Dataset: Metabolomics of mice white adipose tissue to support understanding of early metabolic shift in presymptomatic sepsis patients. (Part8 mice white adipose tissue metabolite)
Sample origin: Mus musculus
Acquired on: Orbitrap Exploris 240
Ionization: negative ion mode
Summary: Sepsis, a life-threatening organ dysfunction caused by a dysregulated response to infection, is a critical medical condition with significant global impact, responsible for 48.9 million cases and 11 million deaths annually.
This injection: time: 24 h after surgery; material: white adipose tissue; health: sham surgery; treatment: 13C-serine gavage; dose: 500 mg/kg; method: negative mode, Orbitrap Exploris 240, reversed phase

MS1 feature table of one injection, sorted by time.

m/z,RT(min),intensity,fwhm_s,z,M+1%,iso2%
375.171,6.10,1.1e5,3,-,-,-
432.143,6.10,1.0e5,3,-,-,-
405.251,6.10,1.0e5,3,-,-,-
428.252,6.10,1.0e5,3,-,-,-
602.262,6.10,9.2e4,3,-,-,-
684.333,6.10,7.6e4,3,-,-,-
430.181,6.10,7.1e4,3,-,-,-
642.322,6.10,6.3e4,3,-,-,-
611.218,6.10,6.2e4,3,-,-,-
364.049,6.11,2.4e5,3,-,-,-
212.002,6.11,1.6e5,3,-,-,-
444.196,6.11,1.0e5,3,-,-,-
387.188,6.11,9.5e4,3,-,-,-
319.052,6.11,8.9e4,5,-,-,-
505.231,6.11,8.5e4,2,-,-,-
475.148,6.11,7.1e4,4,-,-,-
366.046,6.11,7.0e4,5,-,-,-
304.134,6.11,6.3e4,3,-,-,-
219.087,6.11,6.0e4,3,-,-,-
374.078,6.12,3.9e5,3,1,18,-
357.251,6.12,2.5e5,3,1,21,-
674.343,6.12,1.9e5,3,2,71,-
315.117,6.12,1.2e5,5,-,-,-
449.252,6.12,8.8e4,3,-,-,-
354.020,6.12,8.2e4,3,-,-,-
329.081,6.12,8.2e4,5,-,-,-
528.230,6.12,7.8e4,3,-,-,-
355.028,6.12,7.6e4,3,-,-,-
247.130,6.12,5.5e4,5,-,-,-
406.050,6.13,2.9e5,3,-,-,-
320.162,6.13,2.6e5,3,1,15,-
288.157,6.13,2.0e5,3,-,-,-
599.317,6.13,1.9e5,3,2,65,-
396.022,6.13,1.6e5,3,-,-,-
346.162,6.13,1.6e5,3,-,-,-
366.016,6.13,1.4e5,3,-,-,-
800.380,6.13,1.3e5,3,-,-,-
375.121,6.13,1.2e5,3,-,-,-
434.155,6.13,9.9e4,3,-,-,-
852.940,6.13,9.0e4,3,2,110,-
329.183,6.13,8.0e4,8,-,-,-
491.291,6.13,7.4e4,3,-,-,-
776.940,6.13,7.2e4,3,2,85,-
201.124,6.13,7.0e4,6,-,-,-
156.103,6.13,5.7e4,5,-,-,-
429.236,6.13,5.4e4,3,-,-,-
274.120,6.14,3.7e5,3,-,-,-
261.092,6.14,2.3e5,3,-,-,-
408.178,6.14,1.4e5,3,1,26,-
710.840,6.14,1.4e5,3,2,81,-
358.198,6.14,1.1e5,3,-,-,-
612.373,6.14,1.0e5,3,-,-,-
537.251,6.14,9.3e4,3,-,-,-
390.170,6.14,8.1e4,3,-,-,-
316.152,6.14,6.6e4,5,-,-,-
419.043,6.14,6.4e4,3,-,-,-
237.101,6.14,6.3e4,5,-,-,-
388.113,6.14,5.8e4,3,-,-,-
458.226,6.14,5.6e4,3,-,-,-
300.193,6.15,3.5e5,3,-,-,-
349.013,6.15,3.5e5,3,1,15,-
260.104,6.15,2.7e5,3,-,-,-
433.257,6.15,2.0e5,3,1,24,-
875.421,6.15,1.9e5,3,2,94,-
338.984,6.15,1.3e5,3,-,-,-
286.177,6.15,1.2e5,3,-,-,-
414.186,6.15,1.2e5,3,-,-,-
364.188,6.15,1.1e5,3,-,-,-
271.070,6.15,1.1e5,3,-,-,-
336.157,6.15,1.1e5,3,-,-,-
350.172,6.15,1.0e5,4,-,-,-
431.288,6.15,9.9e4,5,-,-,-
394.011,6.15,8.8e4,3,-,-,-
417.000,6.15,7.0e4,3,-,-,-
414.236,6.15,6.4e4,5,-,-,-
494.943,6.15,5.9e4,3,-,-,-
874.401,6.15,5.1e4,3,-,-,-
421.126,6.17,3.5e5,3,-,-,-
277.123,6.17,2.7e5,3,-,-,-
343.110,6.17,2.7e5,3,-,-,-
459.319,6.17,2.1e5,2,1,26,-
394.198,6.17,1.9e5,5,1,14,-
385.257,6.17,1.8e5,3,-,-,-
378.167,6.17,1.7e5,3,-,-,-
500.309,6.17,7.9e4,3,-,-,-
443.173,6.17,7.1e4,3,-,-,-
387.225,6.17,6.8e4,5,-,-,-
394.162,6.17,6.1e4,5,-,-,-
343.148,6.17,5.5e4,5,-,-,-
552.782,6.18,1.9e5,3,2,55,-
370.129,6.18,1.4e5,3,-,-,-
686.349,6.18,1.4e5,3,-,-,-
548.321,6.18,1.3e5,3,-,-,-
145.051,6.18,1.2e5,6,-,-,-
318.167,6.18,1.1e5,3,-,-,-
521.187,6.18,1.0e5,4,-,-,-
818.901,6.18,9.6e4,3,-,-,-
345.106,6.18,8.7e4,3,-,-,-
545.769,6.18,7.8e4,3,-,-,-
593.316,6.18,6.8e4,3,-,-,-
142.051,6.19,1.9e5,3,-,-,-
148.044,6.19,1.8e5,3,-,-,-
859.407,6.19,1.8e5,3,1,51,-
488.273,6.19,1.3e5,3,-,-,-
452.192,6.19,1.2e5,3,1,36,27
315.927,6.19,1.0e5,3,-,-,-
334.977,6.19,9.0e4,2,-,-,-
376.037,6.19,7.1e4,3,-,-,-
173.082,6.19,6.6e4,4,-,-,-
376.155,6.19,6.2e4,3,-,-,-
378.036,6.19,5.2e4,3,-,-,-
364.036,6.20,3.7e5,3,1,28,-
370.002,6.20,3.7e5,3,1,17,31
379.112,6.20,3.1e5,3,-,-,-
354.007,6.20,2.3e5,3,1,35,32
117.056,6.20,2.3e5,3,-,-,-
330.113,6.20,2.0e5,3,-,-,-
335.034,6.20,1.8e5,3,-,-,-
456.181,6.20,1.8e5,3,-,-,-
325.005,6.20,1.7e5,3,-,-,-
359.974,6.20,1.4e5,3,-,-,-
303.096,6.20,1.3e5,3,-,-,-
471.226,6.20,1.2e5,2,-,-,-
344.165,6.20,1.1e5,3,-,-,-
360.982,6.20,9.5e4,3,-,-,-
530.209,6.20,8.4e4,5,-,-,-
530.284,6.20,8.3e4,3,-,-,-
361.971,6.20,7.9e4,3,-,-,-
337.034,6.20,7.1e4,3,-,-,-
334.026,6.20,7.0e4,3,-,-,-
389.984,6.20,6.4e4,3,-,-,-
349.102,6.20,6.0e4,3,-,-,-
362.978,6.20,5.9e4,3,-,-,-
327.002,6.20,5.2e4,3,-,-,-
485.223,6.21,2.5e5,3,1,19,-
272.162,6.21,1.6e5,3,-,-,-
291.102,6.21,1.4e5,3,-,-,-
407.207,6.21,1.4e5,3,-,-,-
772.396,6.21,1.2e5,3,2,84,-
550.300,6.21,9.3e4,3,-,-,-
487.199,6.21,7.7e4,4,1,39,-
259.130,6.21,7.7e4,3,-,-,-
565.214,6.21,6.7e4,3,-,-,-
511.187,6.21,6.1e4,3,-,-,-
400.220,6.21,6.0e4,3,-,-,-
371.230,6.22,2.5e5,3,1,18,-
470.226,6.22,2.1e5,3,-,-,-
683.364,6.22,1.9e5,3,2,61,-
514.264,6.22,1.4e5,3,-,-,-
740.411,6.22,1.3e5,3,-,-,-
388.173,6.22,1.2e5,4,-,-,-
360.178,6.22,9.8e4,3,-,-,-
434.226,6.22,9.0e4,3,-,-,-
514.214,6.22,8.8e4,3,-,-,-
329.101,6.22,8.2e4,3,-,-,-
691.817,6.22,8.1e4,3,-,-,-
443.226,6.22,6.9e4,3,-,-,-
362.175,6.23,1.7e5,3,-,-,-
712.437,6.23,1.2e5,3,-,-,-
664.359,6.23,1.1e5,3,2,82,-
472.242,6.23,1.0e5,3,-,-,-
457.192,6.23,9.0e4,5,-,-,-
379.175,6.23,7.4e4,8,-,-,-
304.134,6.23,7.4e4,3,-,-,-
501.218,6.23,6.8e4,5,1,23,-
401.204,6.23,6.0e4,3,-,-,-
302.172,6.24,3.9e5,3,1,17,-
400.134,6.24,2.1e5,3,-,-,-
322.118,6.24,2.0e5,3,1,15,-
402.150,6.24,1.6e5,3,-,-,-
416.165,6.24,1.6e5,4,-,-,-
288.157,6.24,1.4e5,3,-,-,-
324.133,6.24,1.3e5,3,-,-,-
349.136,6.24,6.0e4,3,-,-,-
436.134,6.24,5.2e4,3,-,-,-
330.167,6.25,2.5e5,5,1,15,-
406.050,6.25,2.2e5,3,-,-,-
322.141,6.25,1.9e5,3,-,-,-
775.385,6.25,1.7e5,3,1,45,-
498.341,6.25,1.6e5,3,-,-,-
396.022,6.25,1.1e5,3,-,-,-
791.958,6.25,1.1e5,3,2,101,-
375.121,6.25,9.5e4,3,-,-,-
347.033,6.25,7.9e4,3,-,-,-
315.096,6.25,7.4e4,3,-,-,-
442.304,6.25,6.6e4,3,-,-,-
407.107,6.25,6.6e4,3,-,-,-
394.198,6.26,2.3e5,3,-,-,-
785.417,6.26,1.1e5,3,1,30,-
332.183,6.26,9.5e4,3,-,-,-
637.279,6.26,9.0e4,3,-,-,-
366.180,6.26,8.9e4,3,-,-,-
444.195,6.26,7.8e4,3,-,-,-
392.031,6.26,7.2e4,3,-,-,-
275.104,6.26,6.3e4,3,-,-,-
503.198,6.26,5.8e4,3,-,-,-
446.176,6.26,5.6e4,3,-,-,-
605.258,6.26,5.5e4,3,-,-,-
759.891,6.28,1.7e5,3,2,64,-
429.236,6.28,1.4e5,3,-,-,-
